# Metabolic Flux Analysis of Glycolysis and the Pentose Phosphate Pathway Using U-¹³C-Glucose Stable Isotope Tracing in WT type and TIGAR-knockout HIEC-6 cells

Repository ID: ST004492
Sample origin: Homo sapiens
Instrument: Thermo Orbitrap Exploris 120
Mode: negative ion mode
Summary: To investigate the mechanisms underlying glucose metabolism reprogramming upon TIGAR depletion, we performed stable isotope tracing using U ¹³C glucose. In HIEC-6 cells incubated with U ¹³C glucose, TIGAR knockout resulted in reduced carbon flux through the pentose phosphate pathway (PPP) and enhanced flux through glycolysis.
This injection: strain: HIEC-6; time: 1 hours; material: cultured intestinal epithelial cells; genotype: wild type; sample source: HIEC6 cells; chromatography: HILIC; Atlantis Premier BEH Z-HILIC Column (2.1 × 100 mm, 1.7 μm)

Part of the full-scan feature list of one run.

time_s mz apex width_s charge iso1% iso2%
24 720.5184 4.1e5 3 1 36 70
24 804.5758 3.8e5 4 - - -
24 766.5387 3.5e5 3 1 50 -
24 748.5283 3.2e5 4 1 53 -
24 355.1581 3.2e5 5 - - -
24 445.1868 3.2e5 3 - - -
24 869.6094 2.8e5 3 - - -
24 534.4586 2.5e5 3 - - -
24 129.0557 1.9e5 12 - - -
24 589.3905 1.6e5 1 - - -
24 160.9383 1.5e5 3 - - -
24 666.4505 1.5e6 3 1 38 -
24 342.2471 9.7e5 3 1 27 -
24 165.0409 8.7e5 1 - - -
24 357.1496 5.7e5 4 1 32 -
24 149.0096 4.3e5 2 - - -
24 152.0353 4.0e5 1 - - -
24 249.1861 3.1e5 3 - - -
24 120.0316 2.1e5 25 - - -
24 746.5337 1.9e5 2 - - -
24 313.2750 1.8e5 3 - - -
24 762.5078 1.8e5 4 - - -
24 433.3323 1.8e5 4 - - -
24 514.1957 1.5e5 1 - - -
24 299.2592 1.0e6 4 1 22 -
24 791.5637 1.0e6 4 - - -
24 722.5338 7.2e5 3 1 47 -
24 309.2047 6.9e5 2 - - -
24 299.0264 6.4e5 2 - - -
24 283.1105 5.6e5 2 1 22 -
24 283.1373 4.8e5 2 1 20 -
24 354.2472 4.3e5 3 - - -
24 328.2313 3.5e5 3 1 37 -
24 746.5129 2.8e5 3 - - -
24 382.1306 2.2e5 2 - - -
24 505.4240 2.1e5 2 - - -
24 319.2278 1.6e5 3 - - -
24 309.1530 5.8e5 3 1 18 -
24 225.1860 5.6e5 2 - - -
24 149.0608 4.6e5 4 - - -
24 379.1559 2.6e5 3 - - -
24 257.1396 2.2e5 2 - - -
24 742.5389 2.0e5 2 - - -
25 213.1860 1.6e6 2 1 16 -
25 690.4503 5.0e5 3 1 58 -
25 664.4350 3.1e5 4 1 62 -
25 734.4611 2.4e5 3 - - -
25 283.2279 1.7e5 4 - - -
25 465.0646 1.6e5 2 - - -
25 195.1390 1.6e6 2 1 12 -
25 239.1289 9.4e5 2 1 16 -
25 298.1296 2.9e5 8 - - -
25 277.1809 2.0e5 3 - - -
25 556.2682 1.9e5 3 - - -
25 150.0019 1.9e5 1 - - -
25 168.9894 8.7e5 38 - - -
25 295.2279 5.6e5 4 - - -
25 248.9733 5.1e5 3 - - -
25 197.0204 3.9e5 1 - - -
25 151.0401 3.2e5 2 - - -
25 295.1375 3.2e5 2 - - -
25 144.0455 3.0e5 1 - - -
25 293.2122 2.4e5 3 - - -
26 269.2123 1.7e6 3 1 19 -
26 207.1391 3.6e5 4 1 16 -
26 223.1340 2.6e5 2 - - -
26 349.1445 2.3e5 3 - - -
26 285.2435 2.1e5 2 - - -
26 281.1734 1.8e5 2 - - -
26 138.0197 1.7e6 1 1 8 -
26 121.0295 1.5e6 1 1 8 -
26 235.1704 3.7e5 2 - - -
26 191.1805 1.6e5 2 - - -
26 708.4458 2.9e5 4 - - -
26 255.1969 1.9e5 4 - - -
26 271.2279 1.4e6 3 1 17 -
26 185.1547 1.3e6 2 1 12 -
26 197.1547 3.8e5 6 1 15 -
26 233.1547 2.0e5 4 - - -
26 151.0765 1.5e5 1 - - -
27 369.0564 4.9e5 2 - - -
27 225.0720 2.1e5 1 - - -
27 630.3413 6.1e5 5 1 34 -
27 759.5658 4.3e5 5 1 53 -
27 372.1847 2.1e5 4 - - -
27 761.5818 4.4e5 5 1 40 -
27 311.2228 2.2e5 4 - - -
27 241.1810 2.2e5 2 - - -
27 183.1390 2.1e5 4 - - -
27 654.3412 1.6e5 4 - - -
27 84.9906 4.8e5 1 - - -
27 277.1446 4.4e5 2 1 17 -
27 733.5504 2.1e5 5 1 41 -
27 582.3417 1.9e5 7 - - -
28 353.0489 2.3e5 2 1 20 -
28 230.9969 1.6e5 1 - - -
28 251.1653 5.8e5 2 1 16 -
28 241.0731 3.7e5 2 1 14 -
28 608.3570 2.4e5 5 - - -
28 201.0253 1.9e5 28 - - -
28 87.0034 1.7e5 1 - - -
28 227.1653 1.7e5 4 - - -
28 163.8403 6.2e5 4 - - -
28 236.0963 3.2e5 2 - - -
29 162.9824 1.5e6 1 - - -
29 136.8917 1.3e6 4 - - -
29 273.1272 4.0e5 5 2 27 -
29 555.2925 3.0e5 5 - - -
29 295.1339 2.8e5 3 1 29 -
29 313.2385 2.0e5 6 - - -
29 194.9058 1.3e6 4 - - -
29 236.1054 9.1e5 3 1 14 -
29 221.1547 5.6e5 3 1 15 -
29 393.1011 1.9e5 3 1 25 -
29 315.2541 1.9e5 4 - - -
29 243.1966 1.6e5 2 - - -
30 225.0076 5.3e5 2 - - -
30 98.9491 4.0e5 1 - - -
30 239.1263 3.7e5 2 1 14 -
30 472.2188 2.2e5 4 - - -
30 556.3049 1.7e5 5 1 38 -
30 309.1703 2.3e5 4 1 21 -
30 414.2133 1.3e6 3 1 22 -
30 194.9058 1.2e6 3 - - -
30 117.9287 1.1e6 2 - - -
30 554.2893 1.0e6 5 - - -
30 506.2888 7.3e5 5 1 27 -
30 165.8373 5.2e5 1 - - -
30 99.0087 3.1e5 3 - - -
30 141.0169 9.0e5 2 - - -
30 213.1496 3.6e5 2 1 16 -
30 149.0096 1.9e5 1 - - -
30 167.0201 1.8e5 1 - - -
31 628.1984 3.0e5 5 1 47 -
31 117.9287 1.2e6 4 - - -
31 885.5500 5.6e5 5 1 48 -
31 883.5341 4.6e5 4 - - -
31 610.2763 2.4e5 5 - - -
31 285.2071 2.3e5 4 1 17 -
31 72.9931 1.9e5 2 - - -
31 172.0404 1.7e5 1 - - -
31 504.2734 1.7e5 4 1 25 -
31 136.8917 1.3e6 4 - - -
31 269.1395 6.6e5 2 1 15 -
31 527.2610 3.5e5 5 - - -
31 640.2924 2.2e5 4 1 38 -
31 369.0646 1.6e5 2 - - -
32 85.0043 3.1e5 34 - - -
32 225.1496 2.4e5 3 - - -
32 143.1078 1.6e6 2 1 10 -
32 270.2075 4.1e5 2 1 23 -
32 627.3497 3.7e5 4 - - -
32 273.1344 2.8e5 2 - - -
32 556.3173 1.8e5 3 - - -
32 141.0169 8.4e5 2 1 8 -
32 509.2884 3.4e5 4 1 29 -
32 558.3336 2.9e5 4 - - -
32 884.5376 2.7e5 4 - - -
32 664.3812 2.3e5 4 1 29 -
32 163.0612 1.7e5 2 - - -
32 297.1344 1.2e6 2 1 18 -
32 329.2334 8.6e5 2 1 20 -
32 628.3624 8.5e5 4 1 33 -
32 478.2575 4.0e5 3 1 21 -
32 199.1340 3.2e5 2 - - -
32 125.0972 2.9e5 1 - - -
32 563.3467 2.7e5 3 1 28 -
32 608.3933 1.9e5 4 - - -
32 300.0878 1.9e5 1 - - -
32 531.2721 1.8e5 3 1 34 -
32 662.3653 1.8e5 4 1 41 -
33 602.3464 1.3e6 3 1 38 -
33 526.2576 1.3e6 4 - - -
33 626.3463 1.0e6 4 - - -
33 555.2728 8.5e5 4 1 32 -
33 508.3409 8.3e5 4 1 29 -
33 506.3252 7.1e5 3 1 26 -
33 568.3621 6.8e5 3 1 34 -
33 223.1105 6.2e5 1 - - -
33 480.2732 6.2e5 5 - - -
33 578.3464 5.6e5 3 1 36 -
33 604.3627 5.6e5 4 1 40 -
33 201.1132 4.5e5 1 - - -
33 530.3010 4.0e5 2 1 19 35
33 600.3307 3.6e5 3 1 33 -
33 583.3599 3.4e5 4 - - -
33 256.1918 3.2e5 2 - - -
33 565.3624 3.2e5 4 - - -
33 353.0698 3.2e5 1 - - -
33 215.1652 2.9e5 2 - - -
33 612.2611 2.9e5 2 1 33 -
33 335.1477 2.5e5 2 - - -
33 529.2579 2.3e5 2 - - -
33 638.2767 1.8e5 3 1 40 -
33 327.2178 1.6e5 2 - - -
33 552.3308 1.3e6 2 1 30 -
33 464.3147 5.3e5 2 1 18 -
33 537.3311 4.8e5 2 1 37 -
33 540.3307 4.3e5 2 1 31 -
33 566.3463 3.5e5 2 1 27 -
33 636.3496 3.4e5 2 1 33 -
33 287.2228 3.3e5 2 - - -
33 557.3200 2.2e5 2 - - -
33 540.3671 2.0e5 2 - - -
33 241.1445 1.8e5 4 - - -
33 258.9723 1.8e5 1 - - -
33 209.0948 1.1e6 1 - - -
33 526.2942 9.6e5 2 1 23 -
33 401.0878 9.5e5 1 1 23 -
33 436.2834 5.9e5 2 1 31 -
33 462.2990 4.4e5 2 1 27 -
33 177.0921 3.9e5 1 - - -
33 526.3144 3.7e5 2 1 31 68
33 365.1176 3.7e5 1 - - -
33 149.0608 3.2e5 1 - - -
33 349.1059 3.1e5 1 - - -
33 185.1183 3.0e5 2 - - -
33 514.3245 2.6e5 1 - - -
33 249.0322 2.6e5 1 - - -
33 435.2517 2.6e5 2 1 27 -
33 94.0298 2.5e5 1 - - -
33 476.2783 2.2e5 1 - - -
33 444.2239 2.1e5 1 - - -
33 409.2361 2.1e5 2 1 25 -
33 502.2943 1.9e5 2 1 35 -
33 690.4352 1.8e5 2 1 44 -
33 181.0507 1.7e5 1 - - -
33 345.2282 1.7e5 1 - - -
33 255.1027 1.7e5 1 - - -
33 600.2035 1.7e5 1 - - -
33 391.2853 1.6e5 2 - - -
33 173.1183 1.6e5 1 - - -
33 129.0921 1.6e5 2 - - -
33 100.9336 1.6e5 7 - - -
33 227.1289 1.5e5 2 - - -
33 285.1262 9.1e5 2 1 15 -
33 498.2627 8.3e5 2 1 38 -
33 452.2783 6.8e5 2 1 23 -
33 134.0472 6.2e5 1 - - -
33 329.1905 5.9e5 1 1 18 -
33 172.9914 5.2e5 1 - - -
33 221.0819 3.5e5 1 - - -
33 296.0823 3.3e5 1 - - -
33 450.2627 2.5e5 2 1 21 -
33 664.4196 2.1e5 2 - - -
33 697.3570 1.7e5 2 - - -
33 343.2125 1.5e5 2 - - -
34 192.0488 1.4e6 1 1 18 7
34 498.2895 7.7e5 2 1 22 -
34 248.0800 3.7e5 2 2 28 -
34 342.1014 2.9e5 2 - - -
34 136.8919 1.1e6 2 - - -
34 166.0146 1.7e5 2 - - -
34 160.9358 1.6e6 1 - - -
34 433.0167 1.2e6 2 1 22 6
34 389.0269 9.6e5 2 1 15 5
34 289.1017 8.2e5 2 1 17 6
34 74.0070 7.8e5 1 - - -
34 333.0915 3.0e5 2 1 26 -
34 418.0691 1.9e5 2 - - -
34 171.0598 1.9e5 2 - - -
34 117.9289 1.1e6 2 - - -
34 380.2207 4.1e5 4 1 20 -
34 188.0387 2.4e5 3 - - -
34 415.0945 1.8e5 2 - - -
35 171.1027 1.7e5 18 - - -
36 144.8664 2.3e5 2 - - -
36 201.0255 2.1e5 52 - - -
36 141.0169 1.1e6 30 - - -
36 112.9856 1.0e6 3 - - -
36 195.9058 3.9e5 47 - - -
36 236.9528 1.8e5 17 - - -
37 114.9341 5.5e5 6 - - -
38 163.8403 6.7e5 5 - - -
39 118.9269 2.8e5 4 - - -
40 146.9660 2.3e5 7 - - -
40 154.9474 2.4e5 18 - - -
40 117.9287 1.1e6 1 - - -
40 163.8403 7.5e5 3 - - -
40 165.8373 7.4e5 2 - - -
41 146.9659 2.5e5 1 - - -
41 160.9355 1.4e6 5 - - -
41 136.8917 1.1e6 5 - - -
42 117.9287 1.1e6 1 - - -
42 118.9269 2.9e5 4 - - -
42 241.0830 1.7e5 7 - - -
42 235.9737 1.7e6 4 - - -
42 207.0121 6.2e5 2 - - -
42 167.8344 2.3e5 27 - - -
43 117.9287 1.1e6 1 - - -
43 136.8917 1.2e6 2 - - -
44 207.0121 9.2e5 5 1 12 5
44 162.9029 2.1e5 2 - - -
44 163.8403 7.4e5 7 - - -
44 118.9269 3.0e5 8 - - -
44 146.8634 2.2e5 10 - - -
45 158.9393 1.6e6 1 - - -
45 160.9357 1.1e6 1 - - -
45 117.9287 1.1e6 2 - - -
45 114.9341 5.2e5 4 - - -
45 136.8917 1.1e6 2 - - -
45 135.8948 4.5e5 7 - - -
45 304.9791 3.4e5 59 - - -
45 190.8592 2.4e5 22 - - -
46 234.9758 1.1e6 4 - - -
46 146.9660 2.5e5 2 - - -
46 497.1674 2.0e5 18 - - -
46 137.0244 1.5e5 4 - - -
46 117.9287 1.0e6 2 - - -
46 144.8664 3.1e5 17 - - -
46 115.0765 2.0e5 5 - - -
47 136.8917 1.1e6 1 - - -
47 248.0800 2.7e5 16 2 29 -
47 192.8563 1.6e5 24 - - -
47 285.1261 2.6e5 7 - - -
47 119.9470 2.0e5 12 - - -
48 160.9355 1.4e6 5 - - -
49 158.9391 1.6e6 2 - - -
49 234.9758 1.1e6 2 - - -
49 136.8917 1.1e6 7 - - -
49 117.9287 1.0e6 3 - - -
49 163.8403 6.2e5 2 - - -
50 158.9391 1.6e6 5 - - -
50 165.8373 6.0e5 3 - - -
50 135.8948 4.1e5 11 - - -
50 111.0200 2.5e5 3 - - -
50 235.9737 1.6e6 2 - - -
50 114.9341 4.8e5 2 - - -
51 160.9356 1.2e6 1 - - -
51 234.9758 1.1e6 2 - - -
51 163.8403 6.0e5 3 - - -
51 129.0557 1.8e5 6 - - -
51 118.9269 2.7e5 3 - - -
52 114.9341 4.3e5 2 - - -
52 232.8592 7.9e5 1 - - -
52 233.8973 4.1e5 1 - - -
52 157.9009 2.8e5 2 - - -
52 211.8500 2.0e5 1 - - -
52 209.8227 1.5e5 30 - - -
52 209.8529 6.6e5 1 - - -
52 186.8466 3.7e5 2 - - -
52 188.8437 2.2e5 2 - - -
53 234.9758 1.1e6 2 - - -
54 118.9269 2.7e5 4 - - -
54 149.0608 1.8e5 6 - - -
54 165.8373 5.6e5 2 - - -
54 168.9894 5.2e5 5 - - -
55 161.9136 2.1e5 9 - - -
55 168.0665 1.8e5 1 - - -
55 166.0509 2.7e5 1 - - -
56 117.9287 1.0e6 2 - - -
56 163.8403 5.8e5 2 - - -
56 114.9341 4.9e5 4 - - -
56 165.8373 5.2e5 3 - - -
56 136.8917 1.0e6 4 - - -
57 235.9737 1.6e6 4 - - -
57 118.9269 2.7e5 3 - - -
57 168.0666 1.7e6 4 1 10 -
57 150.0561 9.9e5 4 1 12 -
57 166.0510 6.5e5 2 1 9 -
58 92.9280 1.7e5 21 - - -
58 158.9393 1.6e6 1 - - -
58 160.9355 1.3e6 7 - - -
58 114.9341 4.7e5 2 - - -
58 267.9919 2.1e5 5 - - -
58 116.9724 1.9e5 1 - - -
58 234.9758 1.2e6 1 - - -
58 116.9301 1.9e5 3 - - -
59 117.9287 1.0e6 2 - - -
59 136.8917 1.0e6 2 - - -
59 163.8403 5.4e5 5 - - -
60 158.9392 1.4e6 1 - - -
60 146.9660 4.1e5 17 - - -
60 135.8948 3.4e5 1 - - -
60 119.9470 2.7e5 2 - - -
60 144.8664 2.3e5 4 - - -
61 119.9473 2.4e5 2 - - -
61 165.8375 5.3e5 2 - - -
61 158.0823 2.8e5 9 - - -
62 117.9287 1.0e6 4 - - -
62 73.0295 2.7e5 4 - - -
62 235.9736 1.6e6 3 - - -
62 142.9249 3.3e5 7 - - -
62 118.9269 2.7e5 5 - - -
62 144.8663 2.4e5 2 - - -
62 158.9391 1.7e6 4 - - -
62 160.9357 1.2e6 1 - - -
62 135.8948 3.5e5 1 - - -
62 184.0695 2.7e5 1 - - -
63 234.9758 1.1e6 5 - - -
63 163.8403 5.6e5 3 - - -
64 158.9391 1.8e6 2 1 3 -
64 136.8917 1.2e6 4 - - -
64 73.0295 2.6e5 5 - - -
64 162.0772 2.2e5 2 - - -
64 132.9002 2.1e5 16 - - -
64 161.9136 2.1e5 9 - - -
64 235.9737 1.7e6 4 - - -
64 353.0489 1.1e6 7 - - -
65 303.0253 1.5e5 5 - - -
